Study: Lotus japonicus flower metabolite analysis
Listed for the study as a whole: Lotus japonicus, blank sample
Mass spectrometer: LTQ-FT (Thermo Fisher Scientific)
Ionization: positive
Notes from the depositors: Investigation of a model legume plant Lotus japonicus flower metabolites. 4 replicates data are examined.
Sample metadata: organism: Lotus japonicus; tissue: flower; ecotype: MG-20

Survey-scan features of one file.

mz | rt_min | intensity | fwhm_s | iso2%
366.285 | 8.17 | 1.6e4 | 20 | -
382.137 | 8.20 | 2.4e4 | 3 | -
201.123 | 8.22 | 3.0e4 | 4 | -
450.156 | 8.23 | 1.5e4 | 4 | -
224.186 | 8.23 | 1.4e4 | 5 | -
224.186 | 8.30 | 1.4e4 | 4 | -
360.149 | 8.36 | 1.9e4 | 5 | -
249.206 | 8.36 | 4.8e4 | 19 | -
224.186 | 8.37 | 1.6e4 | 12 | -
212.113 | 8.39 | 1.6e4 | 6 | -
253.219 | 8.40 | 1.8e4 | 2 | -
322.295 | 8.48 | 1.6e4 | 23 | -
266.233 | 8.50 | 8.9e4 | 15 | -
233.044 | 8.51 | 7.8e4 | 3 | -
287.162 | 8.51 | 1.7e4 | 10 | -
252.217 | 8.53 | 4.4e4 | 13 | -
201.123 | 8.53 | 1.9e4 | 4 | -
295.267 | 8.54 | 3.7e4 | 10 | -
201.123 | 8.62 | 2.0e4 | 4 | -
322.295 | 8.62 | 1.6e4 | 70 | -
224.185 | 8.64 | 1.4e4 | 7 | -
266.233 | 8.73 | 8.7e4 | 8 | -
252.217 | 8.75 | 3.9e4 | 3 | -
287.161 | 8.79 | 2.6e4 | 2 | -
391.284 | 8.79 | 1.8e4 | 91 | -
224.186 | 8.81 | 1.7e4 | 10 | -
252.217 | 8.82 | 4.6e4 | 6 | -
256.140 | 8.88 | 1.4e5 | 3 | -
249.206 | 8.92 | 4.6e4 | 15 | -
295.267 | 8.92 | 3.2e4 | 15 | -
266.233 | 8.93 | 8.4e4 | 7 | -
252.217 | 8.99 | 3.9e4 | 9 | -
250.210 | 9.01 | 4.4e4 | 3 | -
295.267 | 9.03 | 3.4e4 | 8 | -
201.123 | 9.03 | 1.9e4 | 5 | -
252.217 | 9.04 | 4.1e4 | 4 | -
249.206 | 9.04 | 3.8e4 | 6 | -
358.136 | 9.07 | 3.2e4 | 3 | -
224.186 | 9.10 | 1.6e4 | 14 | -
249.206 | 9.12 | 5.3e4 | 5 | -
294.260 | 9.15 | 1.6e4 | 40 | -
224.186 | 9.17 | 1.5e4 | 8 | -
295.267 | 9.21 | 3.8e4 | 18 | -
266.232 | 9.26 | 8.2e4 | 8 | -
240.181 | 9.30 | 7.0e4 | 4 | -
249.206 | 9.31 | 4.3e4 | 3 | -
266.232 | 9.37 | 8.1e4 | 3 | -
249.206 | 9.37 | 4.1e4 | 4 | -
252.217 | 9.37 | 4.1e4 | 7 | -
224.186 | 9.42 | 1.4e4 | 6 | -
207.160 | 9.43 | 1.4e5 | 3 | -
201.124 | 9.46 | 1.4e5 | 3 | -
249.206 | 9.48 | 4.0e4 | 5 | -
266.232 | 9.54 | 8.2e4 | 3 | -
252.217 | 9.60 | 3.9e4 | 9 | -
266.232 | 9.64 | 8.5e4 | 6 | -
207.160 | 9.65 | 1.4e5 | 3 | -
436.342 | 9.65 | 2.3e4 | 54 | -
381.131 | 9.68 | 1.4e4 | 4 | -
224.185 | 9.68 | 1.3e4 | 6 | -
212.111 | 9.70 | 1.5e5 | 4 | -
267.236 | 9.71 | 1.3e4 | 6 | -
624.235 | 9.76 | 7.5e4 | 5 | -
205.118 | 9.78 | 7.9e4 | 3 | -
428.250 | 9.78 | 7.8e4 | 4 | -
286.150 | 9.78 | 2.2e4 | 4 | -
219.134 | 9.79 | 3.4e4 | 4 | -
229.137 | 9.79 | 3.2e4 | 5 | -
231.134 | 9.79 | 2.5e4 | 4 | -
664.116 | 9.81 | 1.1e5 | 4 | -
266.232 | 9.81 | 8.5e4 | 6 | -
371.113 | 9.81 | 5.5e4 | 4 | -
249.206 | 9.81 | 5.1e4 | 6 | -
254.123 | 9.81 | 3.3e4 | 4 | -
267.236 | 9.84 | 1.4e4 | 14 | -
252.217 | 9.85 | 3.8e4 | 9 | -
266.233 | 9.90 | 8.7e4 | 7 | -
252.217 | 9.90 | 4.2e4 | 5 | -
436.342 | 9.98 | 1.3e4 | 14 | -
271.186 | 10.02 | 3.8e4 | 3 | -
210.061 | 10.02 | 2.6e4 | 5 | -
240.179 | 10.04 | 4.0e4 | 3 | -
249.206 | 10.04 | 4.0e4 | 7 | -
295.267 | 10.05 | 6.5e4 | 7 | -
266.233 | 10.10 | 8.3e4 | 10 | -
438.981 | 10.13 | 5.8e4 | 19 | -
807.062 | 10.15 | 6.0e4 | 25 | -
249.206 | 10.15 | 4.1e4 | 3 | -
215.016 | 10.16 | 1.9e4 | 7 | -
429.026 | 10.16 | 1.6e4 | 17 | -
224.186 | 10.16 | 1.4e4 | 6 | -
252.218 | 10.19 | 1.0e5 | 3 | -
402.088 | 10.19 | 6.6e4 | 16 | -
615.035 | 10.19 | 5.6e4 | 27 | -
631.008 | 10.19 | 2.5e4 | 24 | -
500.048 | 10.19 | 2.2e4 | 15 | -
407.043 | 10.21 | 4.1e4 | 22 | -
808.066 | 10.21 | 1.6e4 | 17 | -
404.035 | 10.21 | 1.6e4 | 19 | -
266.232 | 10.23 | 7.1e4 | 4 | -
249.206 | 10.23 | 4.5e4 | 10 | -
409.019 | 10.24 | 4.3e4 | 24 | -
207.160 | 10.25 | 1.3e5 | 3 | -
807.043 | 10.25 | 2.6e4 | 4 | -
238.092 | 10.30 | 6.7e4 | 3 | -
437.971 | 10.35 | 5.1e4 | 4 | -
252.217 | 10.35 | 2.8e4 | 6 | -
256.139 | 10.36 | 1.9e4 | 11 | -
266.233 | 10.38 | 7.8e4 | 9 | -
252.217 | 10.43 | 2.7e4 | 5 | -
322.295 | 10.44 | 1.3e4 | 32 | -
224.186 | 10.49 | 1.6e4 | 6 | -
266.232 | 10.54 | 8.4e4 | 5 | -
249.206 | 10.55 | 5.0e4 | 10 | -
266.232 | 10.58 | 8.5e4 | 6 | -
322.078 | 10.60 | 2.3e4 | 6 | -
259.092 | 10.61 | 3.7e4 | 6 | -
271.186 | 10.64 | 6.4e4 | 3 | -
252.217 | 10.64 | 3.2e4 | 9 | -
256.139 | 10.68 | 4.7e4 | 7 | -
252.217 | 10.69 | 3.0e4 | 10 | -
256.139 | 10.72 | 3.5e4 | 6 | -
436.342 | 10.72 | 1.9e4 | 21 | -
294.264 | 10.74 | 1.4e5 | 17 | -
210.061 | 10.74 | 1.6e4 | 5 | -
428.178 | 10.77 | 1.5e4 | 3 | -
744.078 | 10.80 | 1.6e4 | 9 | -
249.206 | 10.82 | 4.2e4 | 6 | -
568.023 | 10.82 | 1.3e4 | 11 | -
409.017 | 10.86 | 6.5e4 | 3 | -
252.217 | 10.86 | 2.4e4 | 4 | -
807.062 | 10.88 | 4.3e4 | 12 | -
402.088 | 10.88 | 2.1e4 | 10 | -
382.136 | 10.89 | 1.7e4 | 7 | -
615.035 | 10.89 | 4.9e4 | 14 | -
407.043 | 10.91 | 3.1e4 | 13 | -
381.133 | 10.92 | 5.6e4 | 15 | -
249.206 | 10.92 | 4.7e4 | 7 | -
224.186 | 10.94 | 1.9e4 | 25 | -
284.134 | 11.00 | 1.4e4 | 15 | -
210.061 | 11.02 | 2.9e4 | 4 | -
438.981 | 11.05 | 3.7e4 | 16 | -
252.217 | 11.06 | 3.7e4 | 6 | -
391.284 | 11.08 | 1.9e4 | 117 | -
207.159 | 11.09 | 1.4e5 | 3 | -
266.233 | 11.10 | 8.0e4 | 8 | -
355.170 | 11.11 | 1.7e4 | 2 | -
281.134 | 11.12 | 4.5e4 | 3 | -
272.161 | 11.19 | 7.6e4 | 3 | -
242.123 | 11.19 | 1.5e4 | 10 | -
270.155 | 11.21 | 2.4e4 | 11 | -
358.134 | 11.24 | 1.4e4 | 9 | -
259.091 | 11.26 | 1.1e5 | 3 | -
270.155 | 11.30 | 1.6e4 | 3 | -
224.186 | 11.34 | 1.6e4 | 9 | -
281.134 | 11.36 | 5.7e4 | 3 | -
284.133 | 11.36 | 3.4e4 | 3 | -
272.161 | 11.37 | 8.5e4 | 3 | -
259.093 | 11.37 | 7.7e4 | 3 | -
252.217 | 11.38 | 3.7e4 | 19 | -
295.267 | 11.38 | 2.9e4 | 36 | -
450.158 | 11.39 | 1.8e4 | 11 | -
207.157 | 11.40 | 1.2e5 | 3 | -
428.176 | 11.44 | 7.8e4 | 8 | -
266.233 | 11.49 | 8.1e4 | 16 | -
327.140 | 11.50 | 3.1e4 | 8 | -
224.186 | 11.52 | 1.5e4 | 11 | -
256.103 | 11.53 | 1.7e4 | 7 | -
333.136 | 11.55 | 4.7e4 | 2 | -
284.136 | 11.56 | 6.5e4 | 3 | -
332.134 | 11.56 | 5.7e4 | 7 | -
613.159 | 11.56 | 1.7e4 | 8 | -
254.087 | 11.56 | 1.5e4 | 4 | -
207.160 | 11.59 | 1.2e5 | 3 | -
281.133 | 11.61 | 6.3e4 | 3 | -
249.206 | 11.63 | 4.1e4 | 6 | -
242.148 | 11.64 | 9.8e4 | 3 | -
266.233 | 11.64 | 8.1e4 | 7 | -
224.186 | 11.67 | 1.6e4 | 9 | -
333.069 | 11.73 | 3.0e4 | 5 | -
266.233 | 11.77 | 8.0e4 | 14 | -
249.206 | 11.77 | 4.1e4 | 7 | -
615.155 | 11.78 | 7.9e4 | 5 | -
318.099 | 11.78 | 2.4e4 | 7 | -
614.162 | 11.79 | 1.3e5 | 4 | -
252.217 | 11.81 | 7.4e4 | 4 | -
284.136 | 11.84 | 4.6e4 | 3 | -
466.125 | 11.84 | 2.1e4 | 14 | -
381.133 | 11.84 | 1.7e4 | 6 | -
340.171 | 11.84 | 1.7e4 | 10 | -
360.177 | 11.87 | 3.8e4 | 23 | -
312.140 | 11.87 | 3.3e4 | 14 | -
279.119 | 11.89 | 1.9e4 | 8 | -
443.250 | 11.90 | 2.4e4 | 16 | -
263.124 | 11.90 | 1.8e4 | 14 | -
402.161 | 11.92 | 1.4e4 | 32 | -
387.225 | 11.93 | 3.4e4 | 5 | -
317.092 | 11.94 | 1.7e4 | 11 | -
349.033 | 11.95 | 6.3e4 | 12 | -
277.215 | 11.95 | 2.2e4 | 4 | -
